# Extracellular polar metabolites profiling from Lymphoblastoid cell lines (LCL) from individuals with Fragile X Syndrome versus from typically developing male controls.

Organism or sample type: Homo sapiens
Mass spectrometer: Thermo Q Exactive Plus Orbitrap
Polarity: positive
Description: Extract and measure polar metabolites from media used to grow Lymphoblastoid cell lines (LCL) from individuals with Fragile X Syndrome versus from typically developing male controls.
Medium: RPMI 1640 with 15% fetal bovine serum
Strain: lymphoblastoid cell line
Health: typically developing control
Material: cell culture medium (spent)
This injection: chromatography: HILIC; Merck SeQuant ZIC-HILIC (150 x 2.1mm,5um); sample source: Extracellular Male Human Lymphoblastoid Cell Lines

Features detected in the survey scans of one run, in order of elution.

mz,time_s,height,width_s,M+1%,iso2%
245.074,553,5.4e4,13,-,-
152.082,553,4.5e4,29,-,-
117.960,553,4.4e4,20,-,-
122.006,553,3.6e4,12,-,-
128.954,555,3.3e5,22,-,-
74.099,555,1.1e5,40,-,-
190.992,555,1.1e5,12,-,-
176.066,555,1.0e5,13,-,-
144.927,555,6.3e4,17,-,-
88.079,555,5.8e4,20,-,-
277.150,555,5.1e4,6,-,-
260.053,555,4.8e4,7,-,-
236.073,555,3.8e4,17,-,-
576.192,556,6.2e4,13,-,-
381.079,556,5.8e4,19,-,-
81.070,556,4.7e4,45,-,-
191.066,556,4.2e4,12,-,-
157.170,556,3.9e4,20,-,-
74.101,556,3.4e4,10,-,-
190.118,558,5.9e4,13,-,-
84.064,558,4.5e4,15,-,-
133.080,558,4.5e4,20,-,-
175.082,558,4.1e4,6,-,-
306.976,559,2.4e5,16,-,-
171.096,559,5.1e4,17,-,-
318.932,559,4.2e4,10,-,-
157.074,561,1.9e5,15,-,-
156.084,561,1.2e5,10,-,-
326.009,561,6.5e4,10,-,-
173.165,561,6.2e4,61,-,-
156.082,561,6.0e4,16,-,-
912.527,561,5.5e4,14,-,-
130.164,561,4.0e4,33,-,-
252.951,561,3.9e4,7,-,-
296.106,562,2.3e5,12,-,-
525.020,562,1.9e5,10,-,-
547.001,562,1.4e5,10,-,-
241.041,562,1.1e5,13,-,-
304.027,562,1.1e5,15,-,-
912.930,562,1.0e5,17,-,-
338.974,562,9.6e4,9,-,-
252.960,562,9.5e4,17,-,-
250.945,562,7.9e4,15,-,-
244.097,562,6.0e4,26,-,-
568.982,562,5.3e4,9,-,-
170.117,562,5.1e4,38,-,-
191.139,562,5.1e4,13,-,-
160.097,562,4.6e4,42,-,-
582.933,562,4.4e4,10,-,-
188.110,562,4.3e4,25,-,-
252.940,562,4.2e4,10,-,-
337.977,564,4.3e5,13,-,-
296.950,564,4.1e5,13,-,-
536.974,564,3.1e5,10,30,45
339.972,564,2.1e5,13,-,-
558.956,564,1.8e5,10,35,56
195.026,564,1.8e5,13,-,-
298.946,564,1.8e5,16,-,-
279.154,564,1.3e5,9,-,-
300.969,564,9.4e4,13,-,-
280.983,564,9.3e4,9,-,-
286.990,564,8.9e4,13,-,-
503.022,564,8.8e4,7,-,-
153.999,564,8.7e4,16,-,-
580.937,564,6.8e4,12,-,-
283.098,564,6.6e4,9,-,-
177.999,564,5.3e4,20,-,-
169.133,564,5.2e4,42,-,-
759.220,564,5.0e4,23,-,-
138.091,564,4.7e4,35,-,-
132.149,564,4.1e4,7,-,-
153.979,564,4.1e4,7,-,-
685.202,564,4.0e4,29,-,-
186.008,564,3.9e4,29,-,-
151.983,565,4.8e5,15,-,-
93.045,565,1.5e5,15,-,-
120.011,565,1.2e5,13,-,-
156.070,565,9.6e4,15,-,-
481.054,565,6.5e4,6,-,-
111.069,565,6.3e4,10,-,-
309.165,565,5.9e4,17,-,-
452.019,565,5.7e4,10,-,-
297.948,565,5.2e4,7,-,-
318.129,565,4.7e4,10,-,-
198.124,565,4.5e4,16,-,-
164.107,565,3.7e4,15,-,-
168.065,565,3.6e4,7,-,-
100.022,565,3.4e4,10,-,-
215.114,565,3.2e4,10,-,-
122.027,566,1.7e5,17,-,-
235.092,566,1.1e5,10,-,-
912.663,566,8.0e4,9,-,-
245.022,566,6.5e4,14,-,-
140.071,566,4.5e4,15,-,-
180.102,566,4.3e4,22,-,-
294.090,568,9.3e4,13,-,-
416.909,568,8.4e4,6,-,-
396.922,568,5.8e4,12,-,-
309.053,569,1.2e5,7,-,-
220.133,569,5.4e4,52,-,-
